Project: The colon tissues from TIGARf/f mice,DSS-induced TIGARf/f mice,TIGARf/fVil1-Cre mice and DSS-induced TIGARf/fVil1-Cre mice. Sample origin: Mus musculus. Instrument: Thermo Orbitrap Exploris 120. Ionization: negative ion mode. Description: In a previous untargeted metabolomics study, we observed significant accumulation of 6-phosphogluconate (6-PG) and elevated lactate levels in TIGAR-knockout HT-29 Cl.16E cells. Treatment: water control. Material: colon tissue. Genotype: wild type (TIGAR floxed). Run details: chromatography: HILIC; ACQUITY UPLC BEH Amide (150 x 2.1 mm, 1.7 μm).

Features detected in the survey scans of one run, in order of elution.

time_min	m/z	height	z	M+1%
1.13	331.254	2.4e5	-	-
1.13	450.244	2.3e5	-	-
1.14	447.270	8.9e5	1	29
1.14	139.113	7.1e5	-	-
1.14	275.169	4.5e5	-	-
1.14	399.217	4.0e5	-	-
1.14	223.072	3.3e5	-	-
1.14	381.205	2.7e5	-	-
1.14	653.455	8.8e5	-	-
1.14	351.251	6.8e5	-	-
1.14	223.134	5.8e5	-	-
1.14	314.031	5.5e5	-	-
1.14	583.470	4.8e5	-	-
1.14	257.139	3.7e5	-	-
1.14	383.220	3.5e5	-	-
1.14	250.145	2.5e5	-	-
1.15	559.471	7.6e5	-	-
1.15	539.504	6.9e5	-	-
1.15	224.142	4.5e5	-	-
1.15	393.227	4.1e5	-	-
1.15	627.413	2.9e5	-	-
1.15	229.196	2.8e5	-	-
1.15	397.222	2.8e5	-	-
1.15	224.057	1.5e5	-	-
1.16	277.181	9.7e5	-	-
1.16	299.027	9.7e5	-	-
1.16	478.365	3.8e5	-	-
1.16	607.579	3.5e5	-	-
1.16	255.512	3.2e5	-	-
1.16	324.215	3.2e5	-	-
1.16	317.139	2.5e5	-	-
1.16	190.859	1.5e5	-	-
1.16	375.257	6.8e5	-	-
1.16	531.439	5.5e5	-	-
1.16	609.441	5.2e5	-	-
1.16	178.051	4.8e5	-	-
1.16	691.599	3.7e5	-	-
1.16	393.267	3.6e5	-	-
1.16	628.413	3.6e5	-	-
1.16	437.143	3.1e5	-	-
1.16	315.254	2.6e5	-	-
1.16	635.537	2.6e5	-	-
1.16	166.994	1.8e5	-	-
1.17	243.070	9.7e5	-	-
1.17	313.192	8.8e5	-	-
1.17	413.222	5.7e5	-	-
1.17	461.294	5.0e5	-	-
1.17	356.183	4.5e5	-	-
1.17	432.193	4.5e5	-	-
1.17	893.678	3.7e5	-	-
1.17	827.650	3.6e5	-	-
1.17	315.188	3.3e5	-	-
1.17	217.878	2.7e5	-	-
1.17	335.220	8.2e5	-	-
1.17	685.432	8.2e5	1	50
1.17	422.213	7.3e5	-	-
1.17	185.155	6.6e5	-	-
1.17	697.461	6.3e5	-	-
1.17	216.015	5.9e5	-	-
1.17	115.004	5.4e5	-	-
1.17	431.194	5.0e5	-	-
1.17	73.030	4.2e5	-	-
1.17	613.541	2.5e5	-	-
1.17	601.444	2.3e5	-	-
1.18	145.014	7.3e5	-	-
1.18	407.244	7.2e5	-	-
1.18	251.202	6.2e5	-	-
1.18	489.213	5.8e5	-	-
1.18	239.202	5.8e5	-	-
1.18	435.213	4.5e5	-	-
1.18	504.216	1.8e5	-	-
1.18	472.197	1.8e5	-	-
1.18	128.035	6.3e5	-	-
1.18	501.242	6.1e5	-	-
1.18	491.323	4.0e5	-	-
1.18	325.275	3.4e5	-	-
1.18	181.051	3.3e5	-	-
1.18	346.177	3.1e5	-	-
1.18	171.103	3.1e5	-	-
1.18	405.223	2.3e5	-	-
1.18	172.064	1.9e5	-	-
1.18	295.104	1.8e5	-	-
1.18	417.322	1.8e5	-	-
1.19	83.014	8.2e5	-	-
1.19	505.424	4.2e5	1	37
1.19	442.139	3.6e5	1	42
1.19	467.349	3.4e5	-	-
1.19	237.080	2.4e5	-	-
1.19	297.040	2.2e5	-	-
1.19	236.082	2.0e5	-	-
1.19	415.120	1.4e5	-	-
1.19	321.174	2.8e5	-	-
1.19	323.190	2.7e5	-	-
1.19	587.427	2.5e5	-	-
1.19	379.143	2.0e5	-	-
1.19	463.291	1.5e5	-	-
1.19	391.207	1.0e6	1	22
1.19	165.067	7.9e5	-	-
1.19	312.180	5.9e5	1	11
1.19	473.211	4.6e5	-	-
1.19	292.189	4.4e5	-	-
1.19	166.015	4.0e5	-	-
1.19	477.392	3.4e5	-	-
1.19	559.396	2.1e5	-	-
1.19	385.190	2.1e5	-	-
1.19	285.160	1.7e5	-	-
1.19	394.183	1.6e5	-	-
1.19	489.186	1.5e5	-	-
1.19	403.163	1.4e5	-	-
1.19	95.025	1.3e5	-	-
1.19	121.944	1.3e5	-	-
1.20	311.259	3.2e5	-	-
1.20	555.214	1.5e5	-	-
1.20	407.186	1.5e5	-	-
1.20	407.328	1.4e5	-	-
1.20	503.191	1.4e5	-	-
1.20	138.020	3.0e5	-	-
1.20	172.958	1.5e5	-	-
1.21	171.139	4.9e5	-	-
1.21	154.051	2.4e5	-	-
1.21	307.191	8.5e5	1	21
1.21	295.189	6.2e5	-	-
1.21	387.026	4.0e5	-	-
1.21	379.246	2.8e5	1	24
1.21	299.026	2.8e5	-	-
1.21	115.040	2.7e5	-	-
1.21	735.304	2.3e5	-	-
1.21	289.181	1.4e5	-	-
1.21	72.590	1.3e5	-	-
1.22	305.023	6.5e5	1	11
1.22	249.186	5.0e5	1	18
1.22	429.192	2.9e5	1	24
1.22	217.017	1.7e5	-	-
1.22	454.292	1.5e5	-	-
1.22	469.029	1.4e5	-	-
1.22	239.033	1.3e5	-	-
1.22	305.174	2.7e5	-	-
1.22	369.275	1.9e5	-	-
1.22	225.994	1.3e5	-	-
1.23	275.169	3.2e5	-	-
1.23	340.202	3.1e5	-	-
1.23	94.965	1.9e5	-	-
1.23	204.981	1.4e5	-	-
1.23	379.296	1.4e5	-	-
1.23	163.015	1.3e5	-	-
1.23	228.078	6.0e5	1	14
1.23	439.318	2.4e5	1	31
1.23	201.067	1.9e5	-	-
1.23	317.990	1.6e5	-	-
1.24	363.176	6.4e5	1	18
1.24	284.148	3.6e5	-	-
1.24	283.228	1.9e5	-	-
1.24	527.183	1.8e5	-	-
1.24	341.179	1.4e5	-	-
1.24	357.159	1.2e5	-	-
1.24	264.158	2.4e5	-	-
1.24	191.002	1.5e5	-	-
1.24	285.040	1.3e5	-	-
1.25	84.951	5.5e5	-	-
1.25	483.314	4.7e5	1	35
1.25	353.199	1.5e5	-	-
1.25	317.190	1.4e5	-	-
1.26	347.259	4.1e5	1	32
1.26	305.212	6.6e5	1	20
1.26	345.204	6.2e5	1	24
1.26	223.020	4.8e5	-	-
1.26	211.170	4.2e5	1	17
1.26	405.226	4.1e5	1	20
1.26	149.061	3.1e5	-	-
1.26	160.041	2.2e5	-	-
1.26	211.947	2.1e5	-	-
1.26	427.207	2.0e5	-	-
1.26	408.201	1.5e5	-	-
1.26	446.190	1.3e5	-	-
1.27	351.215	3.7e5	1	16
1.27	396.267	3.1e5	1	29
1.27	361.200	2.9e5	-	-
1.27	315.254	2.4e5	-	-
1.27	411.317	1.7e5	-	-
1.27	267.158	9.8e5	1	14
1.27	207.012	2.9e5	-	-
1.27	349.160	1.7e5	-	-
1.27	299.163	9.5e5	1	15
1.27	362.158	4.5e5	-	-
1.27	225.927	3.2e5	-	-
1.27	180.030	2.8e5	-	-
1.27	496.384	1.7e5	-	-
1.27	463.168	1.7e5	-	-
1.27	523.190	1.2e5	-	-
1.28	381.165	9.8e5	1	20
1.28	225.111	5.6e5	-	-
1.28	321.244	4.5e5	1	21
1.28	315.137	3.6e5	1	17
1.28	397.139	3.0e5	-	-
1.28	435.359	1.6e5	-	-
1.29	308.190	2.9e5	-	-
1.29	323.259	2.5e5	1	28
1.29	313.275	2.4e5	-	-
1.29	362.172	1.8e5	-	-
1.30	100.004	2.2e5	-	-
